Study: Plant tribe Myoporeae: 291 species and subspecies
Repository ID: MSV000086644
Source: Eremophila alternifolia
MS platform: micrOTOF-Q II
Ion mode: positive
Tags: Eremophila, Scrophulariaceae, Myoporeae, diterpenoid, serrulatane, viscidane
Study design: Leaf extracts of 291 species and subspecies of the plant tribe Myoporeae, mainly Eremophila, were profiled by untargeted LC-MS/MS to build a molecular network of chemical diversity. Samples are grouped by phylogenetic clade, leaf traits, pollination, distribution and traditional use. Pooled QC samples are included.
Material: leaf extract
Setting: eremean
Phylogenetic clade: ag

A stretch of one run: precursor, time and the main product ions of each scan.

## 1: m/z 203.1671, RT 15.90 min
67.0537 -> 172 / 69.0659 -> 151 / 77.0401 -> 92 / 79.0513 -> 128 / 81.0688 -> 505 / 91.0536 -> 458 / 92.0523 -> 61 / 93.0682 -> 159 / 95.0844 -> 371 / 105.0711 -> 1000 / 106.0743 -> 83 / 107.0853 -> 222 / 109.1041 -> 160 / 109.1414 -> 75 / 119.0850 -> 416 / 121.1024 -> 128 / 131.0840 -> 62 / 133.1026 -> 363 / 134.1053 -> 63 / 135.1229 -> 54 / 145.1018 -> 145 / 147.1154 -> 691 / 148.1220 -> 71 / 159.1183 -> 67 / 161.1388 -> 101 / 175.1437 -> 56

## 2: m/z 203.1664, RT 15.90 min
67.0543 -> 239 / 69.0684 -> 189 / 77.0391 -> 89 / 79.0545 -> 181 / 81.0702 -> 300 / 91.0553 -> 515 / 92.0578 -> 68 / 93.0716 -> 149 / 95.0843 -> 344 / 105.0692 -> 1000 / 106.0743 -> 101 / 107.0838 -> 297 / 109.1027 -> 177 / 117.0707 -> 72 / 119.0848 -> 531 / 121.1013 -> 146 / 123.1191 -> 56 / 131.0862 -> 106 / 133.1010 -> 391 / 134.1027 -> 73 / 145.0993 -> 137 / 146.1080 -> 59 / 147.1162 -> 547 / 148.1182 -> 156 / 159.1185 -> 67 / 160.1225 -> 59 / 161.1349 -> 128 / 162.1336 -> 72

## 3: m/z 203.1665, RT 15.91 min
67.0539 -> 117 / 69.0686 -> 182 / 79.0547 -> 148 / 81.0702 -> 157 / 82.0701 -> 58 / 91.0546 -> 409 / 92.0578 -> 52 / 93.0705 -> 267 / 95.0854 -> 222 / 96.0868 -> 64 / 105.0705 -> 1000 / 106.0739 -> 85 / 107.0870 -> 92 / 109.1007 -> 218 / 117.0669 -> 74 / 119.0842 -> 546 / 121.1008 -> 108 / 123.1176 -> 48 / 131.0848 -> 116 / 133.1008 -> 432 / 134.1098 -> 102 / 135.1189 -> 49 / 145.1003 -> 105 / 147.1167 -> 559 / 148.1219 -> 83 / 160.1249 -> 55 / 161.1305 -> 127 / 175.1513 -> 66

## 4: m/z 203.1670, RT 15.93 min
67.0534 -> 227 / 69.0696 -> 69 / 77.0388 -> 43 / 79.0540 -> 132 / 81.0691 -> 193 / 91.0539 -> 422 / 93.0711 -> 207 / 95.0855 -> 276 / 105.0692 -> 1000 / 106.0713 -> 60 / 107.0850 -> 155 / 109.1022 -> 150 / 117.0685 -> 73 / 119.0844 -> 402 / 120.0862 -> 46 / 121.1015 -> 104 / 131.0878 -> 74 / 133.1006 -> 376 / 134.1042 -> 44 / 135.1137 -> 77 / 145.0983 -> 104 / 147.1165 -> 548 / 148.1195 -> 80 / 159.1180 -> 54 / 160.1236 -> 54 / 161.1307 -> 151 / 175.1464 -> 50

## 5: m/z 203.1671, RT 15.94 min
67.0549 -> 179 / 69.0695 -> 103 / 77.0376 -> 93 / 79.0539 -> 143 / 81.0700 -> 223 / 91.0536 -> 423 / 92.0556 -> 46 / 93.0703 -> 202 / 95.0854 -> 312 / 105.0695 -> 1000 / 106.0737 -> 60 / 107.0852 -> 200 / 109.0993 -> 203 / 117.0698 -> 65 / 119.0844 -> 604 / 120.0880 -> 51 / 121.0996 -> 124 / 123.1162 -> 47 / 131.0845 -> 124 / 132.0936 -> 48 / 133.1003 -> 437 / 135.1145 -> 57 / 145.1035 -> 112 / 147.1162 -> 582 / 148.1219 -> 67 / 160.1240 -> 65 / 161.1325 -> 114 / 175.1470 -> 53

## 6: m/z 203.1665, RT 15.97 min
67.0546 -> 144 / 69.0691 -> 103 / 79.0544 -> 161 / 81.0692 -> 210 / 91.0538 -> 470 / 92.0583 -> 45 / 93.0696 -> 231 / 95.0850 -> 255 / 105.0700 -> 1000 / 106.0733 -> 82 / 107.0856 -> 152 / 109.1012 -> 178 / 117.0690 -> 51 / 119.0847 -> 528 / 120.0921 -> 57 / 121.0999 -> 103 / 131.0855 -> 65 / 133.1005 -> 448 / 135.1152 -> 53 / 145.1017 -> 114 / 147.1160 -> 499 / 148.1214 -> 81 / 160.1247 -> 40 / 161.1313 -> 147 / 175.1508 -> 45

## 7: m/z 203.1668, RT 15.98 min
67.0540 -> 150 / 69.0693 -> 138 / 77.0378 -> 42 / 79.0535 -> 180 / 81.0697 -> 255 / 91.0536 -> 393 / 92.0580 -> 45 / 93.0691 -> 212 / 95.0847 -> 270 / 105.0693 -> 1000 / 106.0741 -> 81 / 107.0849 -> 158 / 109.1002 -> 168 / 117.0705 -> 62 / 119.0847 -> 489 / 120.0897 -> 71 / 121.1010 -> 106 / 131.0837 -> 89 / 133.1009 -> 425 / 134.1033 -> 63 / 135.1161 -> 42 / 145.1003 -> 144 / 147.1166 -> 528 / 148.1188 -> 77 / 159.1167 -> 68 / 161.1321 -> 175 / 175.1463 -> 46

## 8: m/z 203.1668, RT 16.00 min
67.0543 -> 195 / 69.0692 -> 135 / 77.0386 -> 67 / 79.0534 -> 209 / 81.0686 -> 322 / 91.0542 -> 546 / 93.0706 -> 192 / 95.0843 -> 305 / 105.0700 -> 1000 / 106.0724 -> 88 / 107.0851 -> 147 / 109.1006 -> 171 / 117.0689 -> 69 / 119.0856 -> 509 / 120.0898 -> 48 / 121.1004 -> 136 / 131.0849 -> 73 / 133.1016 -> 344 / 135.1171 -> 49 / 145.1004 -> 96 / 147.1170 -> 562 / 148.1202 -> 93 / 159.1128 -> 59 / 160.1244 -> 71 / 161.1319 -> 148 / 173.1339 -> 42 / 175.1465 -> 50

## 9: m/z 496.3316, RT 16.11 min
86.0953 -> 57 / 104.1067 -> 586 / 184.0726 -> 1000 / 185.0792 -> 94 / 258.1112 -> 49 / 496.3373 -> 313

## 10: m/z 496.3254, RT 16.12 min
86.0991 -> 73 / 104.1070 -> 897 / 165.0902 -> 54 / 184.0725 -> 1000 / 185.0699 -> 45 / 258.1185 -> 57 / 478.3283 -> 76

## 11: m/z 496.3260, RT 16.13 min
104.1074 -> 831 / 105.1139 -> 46 / 166.0905 -> 47 / 184.0709 -> 1000 / 185.0742 -> 164 / 313.2744 -> 69 / 478.3280 -> 78 / 479.3291 -> 77

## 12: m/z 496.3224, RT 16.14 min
86.0982 -> 67 / 104.1059 -> 728 / 125.0017 -> 48 / 184.0723 -> 1000 / 185.0751 -> 49 / 258.1095 -> 44

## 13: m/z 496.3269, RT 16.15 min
86.0995 -> 79 / 104.1070 -> 749 / 184.0732 -> 1000 / 185.0737 -> 73 / 258.1138 -> 56 / 478.3284 -> 104

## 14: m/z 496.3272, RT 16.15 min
86.0943 -> 51 / 104.1073 -> 792 / 105.1065 -> 64 / 184.0731 -> 1000 / 185.0784 -> 80 / 313.2800 -> 66 / 478.3411 -> 77

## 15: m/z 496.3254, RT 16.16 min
104.1069 -> 833 / 105.1107 -> 87 / 184.0727 -> 1000 / 185.0777 -> 44 / 313.2757 -> 57 / 478.3217 -> 67

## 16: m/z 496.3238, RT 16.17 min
86.0974 -> 78 / 104.1071 -> 818 / 105.1103 -> 49 / 184.0737 -> 1000 / 185.0716 -> 52 / 478.3178 -> 96

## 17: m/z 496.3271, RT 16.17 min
86.0943 -> 94 / 104.1074 -> 1000 / 124.9983 -> 50 / 184.0730 -> 960 / 185.0730 -> 42 / 313.2660 -> 76 / 314.3273 -> 48 / 478.3301 -> 64

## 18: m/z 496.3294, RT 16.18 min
104.1070 -> 871 / 184.0739 -> 1000 / 478.3316 -> 85 / 496.3357 -> 379

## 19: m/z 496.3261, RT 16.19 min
86.0979 -> 56 / 104.1067 -> 875 / 105.1105 -> 50 / 184.0726 -> 1000 / 313.2814 -> 46 / 478.3266 -> 64 / 479.3281 -> 46

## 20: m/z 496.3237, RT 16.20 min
86.0963 -> 51 / 104.1066 -> 866 / 105.1123 -> 62 / 184.0729 -> 1000 / 185.0739 -> 72 / 258.1048 -> 67 / 313.2681 -> 56 / 478.3283 -> 78

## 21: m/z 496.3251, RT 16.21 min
86.0953 -> 92 / 104.1070 -> 1000 / 105.1081 -> 45 / 184.0731 -> 875 / 185.0757 -> 88 / 258.1121 -> 55 / 313.2706 -> 48 / 478.3381 -> 67

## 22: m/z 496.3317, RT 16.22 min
86.0970 -> 49 / 104.1074 -> 761 / 105.1105 -> 51 / 184.0750 -> 1000 / 258.1057 -> 45 / 478.3314 -> 67 / 479.3179 -> 54 / 496.3383 -> 332

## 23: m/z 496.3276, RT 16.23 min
86.0958 -> 48 / 104.1062 -> 938 / 105.1104 -> 50 / 184.0728 -> 1000 / 185.0757 -> 68 / 478.3242 -> 50

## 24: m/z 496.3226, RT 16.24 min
104.1063 -> 798 / 105.1092 -> 59 / 184.0729 -> 1000 / 185.0762 -> 85 / 258.1091 -> 43 / 478.3266 -> 110

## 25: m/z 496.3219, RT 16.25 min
86.0959 -> 62 / 104.1068 -> 685 / 184.0729 -> 1000 / 185.0771 -> 69 / 478.3269 -> 62

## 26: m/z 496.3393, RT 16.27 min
104.1063 -> 837 / 105.1104 -> 64 / 184.0729 -> 1000 / 185.0790 -> 40 / 478.3488 -> 53 / 496.3323 -> 507

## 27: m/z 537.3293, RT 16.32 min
103.0539 -> 56 / 117.0519 -> 156 / 123.1185 -> 72 / 131.0480 -> 1000 / 132.0526 -> 118 / 149.0580 -> 49 / 151.0726 -> 40 / 205.0870 -> 155 / 237.2134 -> 42 / 255.2330 -> 47 / 279.2286 -> 43 / 367.2853 -> 44 / 385.2657 -> 131 / 386.2695 -> 40 / 502.3380 -> 45

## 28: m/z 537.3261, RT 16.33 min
67.0524 -> 52 / 117.0581 -> 100 / 131.0491 -> 1000 / 132.0577 -> 99 / 135.1207 -> 53 / 149.0591 -> 70 / 205.0932 -> 49 / 206.0842 -> 46 / 219.2072 -> 46 / 237.2182 -> 67 / 385.2695 -> 102 / 386.2856 -> 71 / 483.3047 -> 89 / 501.3390 -> 66

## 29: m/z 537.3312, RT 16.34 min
103.0364 -> 53 / 109.0969 -> 48 / 117.0520 -> 191 / 123.1094 -> 45 / 131.0488 -> 1000 / 132.0526 -> 112 / 149.0589 -> 121 / 205.0846 -> 190 / 283.1034 -> 57 / 385.2729 -> 159 / 483.3321 -> 64 / 501.3301 -> 58

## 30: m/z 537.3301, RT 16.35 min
103.0510 -> 49 / 117.0543 -> 201 / 131.0478 -> 1000 / 132.0550 -> 77 / 136.1198 -> 41 / 149.0585 -> 122 / 205.0838 -> 79 / 205.1165 -> 63 / 255.2404 -> 42 / 261.2541 -> 57 / 353.2708 -> 41 / 385.2686 -> 164 / 501.3112 -> 87

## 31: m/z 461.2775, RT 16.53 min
76.0377 -> 42 / 111.1186 -> 58 / 131.0505 -> 160 / 147.0434 -> 1000 / 148.0457 -> 109

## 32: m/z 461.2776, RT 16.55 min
131.0485 -> 117 / 147.0443 -> 1000 / 148.0507 -> 119

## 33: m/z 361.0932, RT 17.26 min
77.0376 -> 111 / 105.0328 -> 1000 / 106.0361 -> 111

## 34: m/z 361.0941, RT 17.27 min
77.0379 -> 127 / 105.0332 -> 1000 / 106.0411 -> 122

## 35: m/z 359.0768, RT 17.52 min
77.0383 -> 103 / 105.0340 -> 1000 / 106.0393 -> 105 / 131.0467 -> 71

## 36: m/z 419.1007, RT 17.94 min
77.0371 -> 72 / 105.0361 -> 1000 / 106.0372 -> 118 / 107.0418 -> 114

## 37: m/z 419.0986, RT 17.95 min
77.0556 -> 43 / 105.0322 -> 1000 / 106.0348 -> 63 / 184.1015 -> 42

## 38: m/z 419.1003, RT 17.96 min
105.0332 -> 1000 / 106.0375 -> 60 / 138.1029 -> 42

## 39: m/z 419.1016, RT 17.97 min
77.0394 -> 45 / 105.0334 -> 1000 / 106.0372 -> 71

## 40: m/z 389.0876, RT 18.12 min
105.0343 -> 1000 / 106.0334 -> 50 / 131.0475 -> 65

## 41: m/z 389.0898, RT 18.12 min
77.0379 -> 67 / 95.0454 -> 43 / 105.0335 -> 1000 / 106.0353 -> 76

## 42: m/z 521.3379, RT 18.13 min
131.0488 -> 1000 / 132.0475 -> 111 / 205.0838 -> 227 / 355.2766 -> 49 / 485.3189 -> 86 / 486.3355 -> 109

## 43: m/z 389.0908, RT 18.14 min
77.0368 -> 78 / 105.0341 -> 1000 / 106.0379 -> 49

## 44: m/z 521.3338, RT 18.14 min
103.0532 -> 76 / 131.0493 -> 1000 / 132.0528 -> 100 / 205.0835 -> 141 / 355.2740 -> 51 / 485.3201 -> 98 / 486.3373 -> 57

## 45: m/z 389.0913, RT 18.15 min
77.0374 -> 108 / 105.0333 -> 1000 / 106.0368 -> 117

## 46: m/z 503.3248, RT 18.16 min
95.1042 -> 54 / 103.0485 -> 92 / 131.0495 -> 1000 / 132.0534 -> 189 / 135.1231 -> 56 / 205.0821 -> 123 / 269.0763 -> 200 / 485.3576 -> 54 / 486.3456 -> 58

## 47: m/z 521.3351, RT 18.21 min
103.0530 -> 55 / 131.0498 -> 1000 / 132.0530 -> 130 / 205.0868 -> 80 / 355.2874 -> 59 / 485.3254 -> 124 / 486.3254 -> 43

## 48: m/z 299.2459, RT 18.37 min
67.0550 -> 337 / 68.0566 -> 110 / 69.0705 -> 215 / 71.0503 -> 186 / 81.0697 -> 782 / 82.0726 -> 107 / 83.0844 -> 303 / 85.0643 -> 55 / 85.1030 -> 54 / 91.0572 -> 61 / 95.0848 -> 1000 / 96.0893 -> 57 / 97.1013 -> 215 / 109.1010 -> 363 / 110.1121 -> 76 / 111.1164 -> 179 / 119.0837 -> 87 / 123.1147 -> 224 / 124.1292 -> 73 / 133.1010 -> 84 / 137.1277 -> 79 / 147.1171 -> 64 / 149.1347 -> 65 / 253.2985 -> 57

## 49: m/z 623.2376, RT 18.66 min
201.1557 -> 160 / 545.2043 -> 208 / 587.4667 -> 204 / 605.2314 -> 1000 / 606.2707 -> 635 / 607.2253 -> 246

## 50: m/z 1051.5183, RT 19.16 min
607.2518 -> 1000 / 607.4244 -> 45 / 608.2552 -> 390 / 609.2657 -> 144

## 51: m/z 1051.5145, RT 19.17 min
607.2503 -> 1000 / 608.2557 -> 357 / 609.2599 -> 113 / 668.3752 -> 48
